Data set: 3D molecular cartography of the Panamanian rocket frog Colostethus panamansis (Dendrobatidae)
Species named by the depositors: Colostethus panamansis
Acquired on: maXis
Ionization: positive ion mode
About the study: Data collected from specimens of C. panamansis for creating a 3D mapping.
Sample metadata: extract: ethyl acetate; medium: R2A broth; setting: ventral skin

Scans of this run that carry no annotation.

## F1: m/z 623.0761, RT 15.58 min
Ion m/z  height
331.9545  13
351.9608  10
353.9551  6
393.9718  27
413.9779  12
415.9706  14
455.9873  18
457.9852  6
475.9954  22
477.9899  39
478.9918  6
540.0057  100
541.0097  15
558.0163  36

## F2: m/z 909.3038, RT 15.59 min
Ion m/z  height
98.9864  25
145.0506  10
163.0579  12
243.0271  100
244.0258  13
367.3453  6
384.9972  5
387.0703  6
405.0776  16
466.1305  6
563.6195  5
567.1520  6
580.1003  6
816.2745  5

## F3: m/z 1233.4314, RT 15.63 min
Ion m/z  height
243.0259  100
244.0338  14
261.0377  11
289.0951  7
325.1095  8
405.0795  85
406.0750  14
567.1264  19
568.1370  10
729.1982  16
730.1811  10
910.2501  6
1038.1484  6
1053.2808  9

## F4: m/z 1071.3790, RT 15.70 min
Ion m/z  height
225.0147  8
243.0262  100
244.0291  6
261.0354  7
348.0656  5
405.0778  31
406.0767  9
407.0855  7
423.0970  9
567.1311  13
568.1465  8
695.1891  6
899.4869  9
935.5431  6

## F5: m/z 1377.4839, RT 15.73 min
Ion m/z  height
127.0427  10
225.0123  14
243.0283  27
325.1107  9
348.0674  10
405.0745  100
406.0763  17
567.1306  44
693.1874  9
729.1817  8
730.1851  9
891.2339  15
1053.2793  10
1215.3375  9

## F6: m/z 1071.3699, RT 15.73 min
Ion m/z  height
163.0574  5
243.0269  100
348.0759  6
349.1010  4
405.0868  29
567.1226  12
729.1809  4
754.7729  4
977.2092  5

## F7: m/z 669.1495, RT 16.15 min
Ion m/z  height
112.0502  21
148.0575  12
152.0582  30
157.1283  7
167.9956  7
226.0786  13
397.1947  7
410.2120  7
540.0099  8
541.0220  8
542.2934  7
622.0276  100
623.0284  17
650.1926  7

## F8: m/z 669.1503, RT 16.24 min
Ion m/z  height
112.0509  33
132.1224  6
152.0519  16
405.1748  7
417.1685  6
522.8857  7
532.1548  6
544.9250  9
546.2496  7
569.2477  8
594.7695  7
607.9680  8
622.0326  100
623.0373  29

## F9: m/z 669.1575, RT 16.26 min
Ion m/z  height
112.0521  18
146.0300  5
152.0540  15
173.0407  5
385.4227  5
420.0795  9
432.5144  5
469.0255  5
475.9948  7
558.0604  5
602.0791  5
622.0314  100
623.0229  19
636.2706  5

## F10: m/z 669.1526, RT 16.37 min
Ion m/z  height
97.0270  12
112.0510  27
112.1154  6
120.0824  5
152.0579  24
260.1127  6
291.1416  6
324.0500  7
378.2116  5
444.6824  7
540.0101  8
561.2988  6
622.0325  100
623.0256  12

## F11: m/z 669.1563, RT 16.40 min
Ion m/z  height
112.0516  27
152.0568  11
166.0899  8
176.9987  10
306.0473  8
361.1300  8
407.0230  7
435.8273  8
503.5151  7
539.9971  15
558.0416  7
622.0316  100
623.0296  29
659.9843  7

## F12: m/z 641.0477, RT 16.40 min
Ion m/z  height
244.1238  79
255.1332  48
316.3122  55
329.0959  46
370.0487  47
445.8970  51
450.0568  65
452.7061  65
505.0876  50
556.2003  56
557.2532  46
570.6644  67
602.0233  100
603.0230  81

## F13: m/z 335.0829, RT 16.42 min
Ion m/z  height
112.0498  65
125.0037  8
125.0765  6
130.0950  8
135.0353  8
151.0615  7
152.0564  100
188.8777  9
202.0748  7
228.2081  8
242.9616  9
295.9668  6
315.0020  9
320.9390  6

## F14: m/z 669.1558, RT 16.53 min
Ion m/z  height
112.0533  42
152.0592  21
176.9937  22
245.1205  15
306.0525  15
383.0750  9
420.0786  16
460.1883  8
468.7127  10
540.0021  14
558.0670  9
589.2407  9
622.0311  100
623.0320  15

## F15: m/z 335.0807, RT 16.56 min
Ion m/z  height
112.0517  70
134.9734  8
136.0615  13
149.0606  12
152.0564  100
152.1383  9
172.9739  7
177.0017  8
178.0718  8
236.0808  12
260.9843  7
298.9033  7
311.1892  7
312.9165  7

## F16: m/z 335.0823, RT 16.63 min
Ion m/z  height
97.0308  8
99.0662  8
110.0347  7
112.0497  44
135.0301  14
152.0566  100
153.0438  7
190.9620  6
212.9018  7
234.8689  9
237.9358  6
251.0715  8
271.0692  8
272.0169  11

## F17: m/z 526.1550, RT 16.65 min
Ion m/z  height
152.0559  100
153.0352  6
153.0561  6
173.0538  5
176.0584  18
176.0879  5
194.0666  33
206.0647  6
214.0702  5
278.0872  31
296.1000  16
297.0964  6
314.1088  49
315.1163  8

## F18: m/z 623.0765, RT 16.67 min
Ion m/z  height
289.9429  8
331.9548  12
351.9603  8
353.9591  5
393.9713  24
413.9776  16
415.9727  13
455.9864  19
457.9848  8
475.9941  22
477.9896  40
540.0063  100
541.0059  11
558.0172  33

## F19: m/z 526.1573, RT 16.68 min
Ion m/z  height
152.0576  100
153.0595  14
164.0655  4
176.0555  12
194.0674  48
218.0660  11
230.0669  5
242.0685  6
278.0934  12
279.0920  5
296.0985  12
314.1100  48
315.1142  5

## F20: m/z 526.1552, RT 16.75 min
Ion m/z  height
152.0568  100
153.0601  8
176.0587  12
194.0675  30
195.0705  5
218.0660  6
230.0713  5
278.0889  14
296.0992  12
314.1105  46
315.1124  8

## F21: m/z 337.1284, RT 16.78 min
Ion m/z  height
97.0306  7
111.0489  6
112.0497  71
119.0866  6
135.0273  17
152.0558  100
153.0411  23
154.9448  7
162.0685  9
176.9968  11
226.9400  6
229.0104  6
231.0608  7
255.8365  6

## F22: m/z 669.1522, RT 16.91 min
Ion m/z  height
112.0510  32
113.0541  6
197.1346  5
226.0765  10
327.0539  5
345.9893  5
420.0787  8
478.0347  4
504.0139  6
518.0714  9
540.0027  9
543.8821  5
622.0342  100
623.0366  6

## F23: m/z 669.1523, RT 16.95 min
Ion m/z  height
112.0480  21
152.0612  12
208.0684  11
306.0457  13
324.0553  6
331.9556  6
351.9897  6
413.9830  5
420.0768  9
455.9872  8
459.9925  6
540.0004  8
622.0341  100
623.0283  26

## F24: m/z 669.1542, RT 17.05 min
Ion m/z  height
97.0281  11
112.0502  18
152.0573  17
163.0402  5
265.9834  6
306.9894  5
321.0455  5
420.0888  9
430.8596  5
518.0624  5
539.9961  10
622.0264  100
623.0301  16
657.9862  5

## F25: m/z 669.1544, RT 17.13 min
Ion m/z  height
97.0266  5
112.0518  15
152.0561  19
153.0601  6
306.0510  7
420.0799  4
477.9975  10
518.0527  5
622.0311  100
623.0296  9

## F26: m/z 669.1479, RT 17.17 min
Ion m/z  height
112.0521  10
152.0572  11
324.0540  5
388.0767  6
401.7916  4
420.1124  5
463.9336  6
540.0095  5
572.5125  6
622.0302  100
623.0346  11

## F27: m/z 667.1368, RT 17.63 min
Ion m/z  height
196.0119  5
325.0517  5
347.0190  12
432.0838  5
540.0078  9
574.2246  5
622.0293  100
623.0314  18
624.0333  10

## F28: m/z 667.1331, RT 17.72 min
Ion m/z  height
97.0304  12
249.0545  4
270.9302  4
347.0338  6
558.0242  5
622.0311  100
623.0416  20

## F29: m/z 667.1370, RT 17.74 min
Ion m/z  height
97.0280  6
324.0567  5
347.0247  19
622.0270  100
623.0350  18

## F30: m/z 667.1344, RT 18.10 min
Ion m/z  height
477.9924  7
540.0082  10
622.0319  100
623.0397  19

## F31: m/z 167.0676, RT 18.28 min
Ion m/z  height
120.0976  8
133.0136  43
134.0143  13
139.1325  10
140.0399  6
151.0255  100
152.0231  26
153.0024  7
153.0207  7
156.9593  7
158.9747  6

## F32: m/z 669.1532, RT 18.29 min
Ion m/z  height
112.0506  100
112.0750  7
136.0748  12
152.0544  25
176.9922  9
179.1149  10
189.0870  12
245.0782  10
279.1098  8
324.0582  18
352.1175  12
420.0876  16
513.2050  8
622.0352  54

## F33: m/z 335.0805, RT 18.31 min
Ion m/z  height
97.0303  5
110.0342  5
112.0495  30
113.0539  7
135.0295  12
136.0579  6
139.0779  4
149.0634  6
152.0569  100
153.0423  7
176.9961  8
225.1150  5
269.0822  6
303.2277  6

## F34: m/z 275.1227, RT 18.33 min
Ion m/z  height
118.0649  4
129.0688  5
142.0666  9
156.0801  42
157.0820  7
168.0807  14
169.0847  4
170.0770  5
184.0763  100
185.0768  9
202.0838  25
203.0923  8
212.0710  7
240.0663  4

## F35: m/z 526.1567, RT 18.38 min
Ion m/z  height
102.0555  7
102.0783  7
152.0568  100
159.0987  7
176.0551  10
194.0696  8
195.0881  8
213.0157  6
230.0715  8
249.0516  9
296.0998  15
312.0945  10
314.1075  33
524.1870  6

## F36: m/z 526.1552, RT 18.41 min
Ion m/z  height
127.0394  9
145.0511  7
152.0565  100
164.0549  6
176.0589  9
194.0682  9
248.0810  12
260.0745  6
278.0828  9
296.1154  8
309.1198  6
312.1009  13
314.1068  35
372.1619  6

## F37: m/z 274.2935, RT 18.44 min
Ion m/z  height
106.0857  18
118.0640  10
128.0605  7
155.0727  12
156.0802  38
157.0876  7
159.0953  17
168.0844  11
184.0747  100
185.1068  11
202.0870  92
203.0872  7
230.2504  17
256.2658  31

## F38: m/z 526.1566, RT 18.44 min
Ion m/z  height
152.0563  100
192.0686  10
194.0703  13
195.0757  7
196.0796  10
204.0455  10
218.0722  10
273.9472  17
278.0858  9
296.0977  21
298.1374  8
314.1094  33
315.1214  8
317.9357  7

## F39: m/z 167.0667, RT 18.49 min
Ion m/z  height
116.9863  11
118.9115  16
124.0877  27
133.0189  44
141.0327  16
151.0252  100
152.0211  23

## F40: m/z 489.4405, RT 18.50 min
Ion m/z  height
164.0345  11
183.1067  7
192.1024  5
199.0621  5
274.1904  6
289.2021  7
299.0932  5
378.1983  6
426.3445  8
444.3498  100
445.3502  34
446.3391  16
447.2252  6
447.3455  5

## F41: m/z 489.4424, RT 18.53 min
Ion m/z  height
103.1251  10
130.0499  6
142.0870  6
155.1147  6
185.0928  5
213.1303  6
226.1303  5
244.1355  6
284.0899  6
398.3088  7
444.3521  100
445.3551  32
446.3653  5
447.3438  10

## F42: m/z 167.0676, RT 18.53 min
Ion m/z  height
111.0803  30
125.0911  20
133.0116  100
149.0438  56
151.0206  91
152.0227  50
156.9956  23

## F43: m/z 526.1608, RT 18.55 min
Ion m/z  height
97.0248  8
152.0556  100
176.0562  20
194.0659  40
195.0687  10
196.0692  8
231.0574  9
278.0853  10
280.0858  15
283.9398  8
294.0825  15
296.1077  11
312.1012  12
314.1110  40

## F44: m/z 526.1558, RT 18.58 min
Ion m/z  height
119.1163  9
152.0559  100
152.0839  12
153.0588  13
176.0581  14
194.0716  20
278.0786  11
296.1061  9
297.1008  11
311.1352  11
313.0940  14
314.1083  57
427.3195  11
524.1956  11

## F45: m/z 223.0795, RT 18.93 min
Ion m/z  height
118.9445  15
132.0801  23
141.9430  20
165.0260  17
166.0275  20
176.1391  20
189.0132  15
190.9997  38
192.0101  21
203.1512  18
207.0370  99
208.0314  15
209.0117  100
211.0104  24

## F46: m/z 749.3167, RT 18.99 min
Ion m/z  height
113.0612  75
197.0776  46
202.9947  44
253.1426  54
355.2451  48
399.1256  44
415.1146  49
419.2162  52
437.2067  56
558.2164  48
613.2590  79
657.2464  55
659.2769  100
704.2529  44

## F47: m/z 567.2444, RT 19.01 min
Ion m/z  height
125.0655  29
282.2875  58
295.9287  28
297.9356  35
310.3066  57
311.3127  44
313.9520  33
338.9303  28
431.2029  42
475.1949  28
477.2089  100
564.3985  28
565.1865  29
565.3773  34

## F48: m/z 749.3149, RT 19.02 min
Ion m/z  height
142.9539  36
163.1117  30
187.1317  32
351.0735  33
379.0523  25
379.1920  30
408.0872  25
437.1852  28
443.1045  27
614.2618  47
659.2739  100
683.2655  25
697.2906  26
704.2771  26

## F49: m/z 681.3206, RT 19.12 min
Ion m/z  height
123.0425  19
141.0261  13
155.1045  14
173.0830  17
181.0826  18
279.1024  14
319.2245  28
337.2440  14
369.2326  20
545.2707  25
547.2726  15
591.2715  100
592.2817  48
635.2682  31

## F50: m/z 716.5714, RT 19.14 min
Ion m/z  height
135.1142  9
144.9861  8
157.1271  8
164.0110  10
235.1048  8
237.2218  14
251.0861  8
339.2456  9
342.0277  8
385.2441  10
441.0861  8
575.5015  100
576.5048  37
713.4386  9

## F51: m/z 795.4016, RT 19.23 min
Ion m/z  height
115.0764  48
123.0402  51
173.0792  52
195.1871  58
213.0931  50
237.1072  53
463.1254  52
529.2220  47
595.1451  53
640.3898  48
705.3243  100
706.3770  54
750.3414  66
793.3214  63

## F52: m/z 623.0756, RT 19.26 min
Ion m/z  height
289.9411  12
290.9257  6
331.9542  11
351.9617  9
393.9709  24
413.9775  14
415.9739  14
455.9881  19
457.9841  7
475.9912  25
477.9897  36
540.0056  100
541.0096  12
558.0175  36

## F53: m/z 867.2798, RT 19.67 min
Ion m/z  height
175.0338  6
197.0584  5
219.1013  5
251.1376  5
269.0020  6
272.9915  6
385.2493  5
423.1327  5
507.0669  6
538.0236  7
554.0062  100
555.0101  18
571.2555  5
643.0668  7

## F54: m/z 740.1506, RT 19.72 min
Ion m/z  height
123.0461  20
137.1326  17
141.0517  47
155.0673  25
185.0802  61
189.1022  22
197.0792  17
202.0732  18
213.1055  17
242.1360  100
337.2388  30
556.0212  20
597.4763  21
737.3316  18

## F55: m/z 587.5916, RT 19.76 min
Ion m/z  height
103.0408  77
147.1167  54
197.0802  63
201.1130  58
207.0878  63
210.0453  62
231.2099  53
234.0062  53
293.1407  72
311.2979  59
405.1324  71
558.0152  81
584.2781  100
585.3549  74

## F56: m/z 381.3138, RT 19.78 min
Ion m/z  height
126.0920  31
157.1334  17
178.0857  15
178.1235  15
205.0838  16
206.1089  22
225.1600  27
234.1113  62
279.1729  50
291.1738  100
292.1704  12
322.2119  15
336.2305  53
337.2374  34

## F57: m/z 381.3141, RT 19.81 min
Ion m/z  height
112.0754  22
126.0915  26
149.0628  17
175.0317  20
180.1004  18
234.1144  29
235.1129  17
236.1359  17
263.1400  25
263.1728  16
279.1670  25
291.1697  100
292.1772  41
336.2290  91

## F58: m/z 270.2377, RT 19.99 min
Ion m/z  height
112.0797  12
122.0935  11
140.1035  14
166.0801  8
167.1193  9
168.1013  33
169.0863  12
169.1040  17
207.1476  16
224.1277  11
225.1592  100
226.1449  25
230.1423  11
254.2582  9

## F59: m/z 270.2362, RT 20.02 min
Ion m/z  height
98.0622  4
112.0746  10
120.1349  6
132.9882  4
138.0546  8
140.1093  15
167.1190  23
168.1028  24
169.0818  10
179.1174  5
207.1517  19
224.1316  13
225.1594  100
226.1558  17

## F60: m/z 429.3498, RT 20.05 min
Ion m/z  height
123.0776  20
158.9622  89
175.0327  65
213.1118  22
226.9517  47
231.0601  25
271.2172  27
291.0353  25
298.1671  21
361.0113  20
371.1772  21
382.2345  44
384.2199  20
427.3007  100

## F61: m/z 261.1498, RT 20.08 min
Ion m/z  height
109.1011  44
122.9887  47
175.1031  39
177.1367  42
203.1711  53
206.1207  66
217.1603  43
220.1881  59
228.1395  47
229.1264  42
259.1163  100
259.1842  51

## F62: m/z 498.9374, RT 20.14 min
Ion m/z  height
123.0382  9
158.9643  100
164.0844  5
175.0302  16
177.0908  6
202.9539  7
226.9508  74
251.0291  6
251.1203  5
281.0868  6
317.2077  11
452.2751  7
455.2312  6
497.0359  5

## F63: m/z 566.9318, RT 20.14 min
Ion m/z  height
157.0291  5
158.9636  45
218.0872  4
226.9511  100
227.9521  9
228.9602  5
282.2792  8
283.2756  4
299.3040  7
310.3107  18
362.9304  6
565.3409  8

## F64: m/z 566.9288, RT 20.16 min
Ion m/z  height
154.9688  4
158.9647  79
175.0348  8
226.9103  6
226.9533  100
227.9611  8
231.0998  4
282.2852  13
283.2838  6
284.3029  5
309.3314  7
310.3185  25
311.3188  5
520.3423  6

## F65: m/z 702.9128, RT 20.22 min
Ion m/z  height
158.9650  20
226.9520  100
227.9602  6
362.9288  14

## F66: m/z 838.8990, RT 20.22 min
Ion m/z  height
158.9637  12
226.9524  100
227.9572  9
294.9404  12
362.9273  40
430.9168  32
498.9020  7

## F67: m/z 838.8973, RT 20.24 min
Ion m/z  height
158.9646  17
226.9519  100
294.9375  8
362.9253  34
430.9169  21
498.9031  10

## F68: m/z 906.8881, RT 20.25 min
Ion m/z  height
158.9635  6
226.9510  100
294.9366  10
362.9287  47
430.9125  56
498.9011  8
566.8906  10

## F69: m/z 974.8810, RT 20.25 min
Ion m/z  height
158.9613  9
175.0355  9
226.9524  100
228.9642  5
294.9384  18
300.9762  7
311.0135  9
336.9322  5
362.9270  75
363.9331  6
430.9144  82
498.9038  37
566.8898  21
634.8721  7

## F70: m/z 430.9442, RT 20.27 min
Ion m/z  height
135.1166  4
158.9639  100
159.0204  5
159.9689  4
193.0437  4
226.9509  67
277.2927  5
281.1530  7
387.1659  8
428.3044  6
429.2454  4
429.3134  5

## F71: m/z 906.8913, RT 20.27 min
Ion m/z  height
158.9639  14
175.0343  6
226.9521  100
227.9521  10
242.9286  5
294.9377  20
362.9271  52
377.2496  6
430.9161  61
431.9158  5
498.9008  18
566.9062  8
634.8776  5

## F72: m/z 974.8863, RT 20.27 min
Ion m/z  height
158.9617  9
175.0327  5
226.9522  100
228.9664  5
294.9385  19
311.0113  6
352.9065  6
362.9258  60
430.9151  79
431.9171  8
498.8989  20
532.9086  7
566.8878  22
702.8560  9

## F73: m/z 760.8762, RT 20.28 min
Ion m/z  height
158.9635  22
175.0343  7
200.9520  10
216.9232  47
218.9203  14
226.9528  100
227.9594  8
285.0114  12
294.9450  9
352.8995  28
354.8974  9
362.9261  25
420.8804  21
430.9122  10

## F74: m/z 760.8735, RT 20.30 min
Ion m/z  height
158.9635  17
175.0342  8
216.9228  49
218.9193  8
226.9504  100
294.9381  11
311.0032  7
352.8941  30
354.8970  9
362.9238  26
420.8889  19
422.8850  11
430.9110  8
757.4954  7

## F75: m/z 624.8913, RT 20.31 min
Ion m/z  height
158.9641  5
216.9234  6
226.9507  11
477.9861  6
540.0048  13
558.0151  6
622.0276  100
623.0298  17

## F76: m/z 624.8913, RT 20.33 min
Ion m/z  height
216.9217  6
226.9525  13
393.9671  5
477.9943  4
540.0040  11
622.0275  100
623.0336  19

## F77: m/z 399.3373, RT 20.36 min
Ion m/z  height
123.1155  18
165.0692  15
180.1063  20
191.1762  17
205.1363  17
206.1213  14
273.1128  21
279.1801  19
291.1686  46
292.1740  36
306.7318  16
336.2260  100
337.2291  26
338.2323  16

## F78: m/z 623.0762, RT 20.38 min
Ion m/z  height
226.9506  21
269.9340  12
331.9541  24
351.9618  17
373.9648  14
393.9685  20
415.9706  12
455.9895  23
475.9892  25
477.9875  45
540.0040  100
541.0059  14
558.0139  39
559.0211  11

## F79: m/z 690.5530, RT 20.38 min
Ion m/z  height
128.9523  5
135.1189  9
158.9701  6
175.0364  8
212.2120  5
216.9220  18
223.0197  8
226.9510  22
251.0317  6
285.0087  5
420.8828  8
549.4871  100
550.4923  20
551.4850  6

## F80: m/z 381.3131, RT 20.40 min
Ion m/z  height
112.0741  16
126.0932  38
175.0332  19
178.0887  12
180.1007  20
225.1593  19
234.1127  56
236.1281  27
263.1394  19
279.1731  29
291.1700  90
292.1764  12
322.2140  16
336.2303  100

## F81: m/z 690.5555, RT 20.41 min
Ion m/z  height
140.0688  10
158.9635  7
164.0094  7
211.2041  10
216.9211  6
226.9554  7
237.2169  6
239.2367  6
265.2524  10
352.8975  8
524.4711  6
549.4880  100
550.4932  54
551.4896  11

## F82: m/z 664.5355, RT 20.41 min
Ion m/z  height
140.0680  11
175.0374  8
211.2074  6
226.9490  6
239.2393  6
254.2480  10
285.2454  9
523.4731  100
524.4772  53
525.4725  5
525.4982  5
550.1431  4
622.0259  10

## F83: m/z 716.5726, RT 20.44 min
Ion m/z  height
95.0839  8
135.1131  6
237.2206  8
265.2534  8
280.2588  12
309.1747  5
326.0143  6
387.0086  5
447.0260  11
573.4819  5
575.5033  100
576.5109  27
577.5001  8
713.4205  8

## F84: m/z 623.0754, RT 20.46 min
Ion m/z  height
289.9434  11
290.9272  6
331.9536  13
353.9521  7
393.9713  18
413.9768  22
415.9700  18
455.9856  22
457.9840  8
475.9942  24
477.9902  37
540.0056  100
541.0095  11
558.0164  35

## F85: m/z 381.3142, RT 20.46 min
Ion m/z  height
126.0876  16
140.0487  6
180.1013  12
206.1157  14
234.1120  32
235.1190  8
263.1433  20
263.1831  8
291.1687  71
292.1759  8
293.1700  6
300.0419  7
336.2267  100
337.2309  12

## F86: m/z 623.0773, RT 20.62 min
Ion m/z  height
289.9447  7
331.9546  12
333.9464  5
351.9605  8
353.9592  5
393.9702  25
413.9797  12
415.9740  16
455.9875  17
475.9947  22
477.9891  43
540.0044  100
541.0089  9
558.0159  32

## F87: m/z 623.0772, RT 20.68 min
Ion m/z  height
289.9438  8
291.9390  6
329.9573  6
331.9543  11
351.9578  8
393.9719  26
413.9755  17
415.9735  16
455.9872  20
475.9921  24
477.9916  34
540.0056  100
541.0115  13
558.0144  28

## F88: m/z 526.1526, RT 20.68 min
Ion m/z  height
97.0240  10
110.0619  11
152.0571  100
153.0605  12
164.0601  12
176.0590  16
194.0658  52
195.0696  10
230.0687  11
232.0898  10
278.0916  19
314.1098  54
315.1117  12
497.1917  9

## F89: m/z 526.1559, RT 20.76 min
Ion m/z  height
141.0549  6
152.0576  100
176.0599  25
194.0686  46
243.0644  8
246.1325  6
248.0829  10
278.0885  29
296.1017  10
312.0963  20
314.1099  60
315.1096  10
338.7338  7
485.9441  6
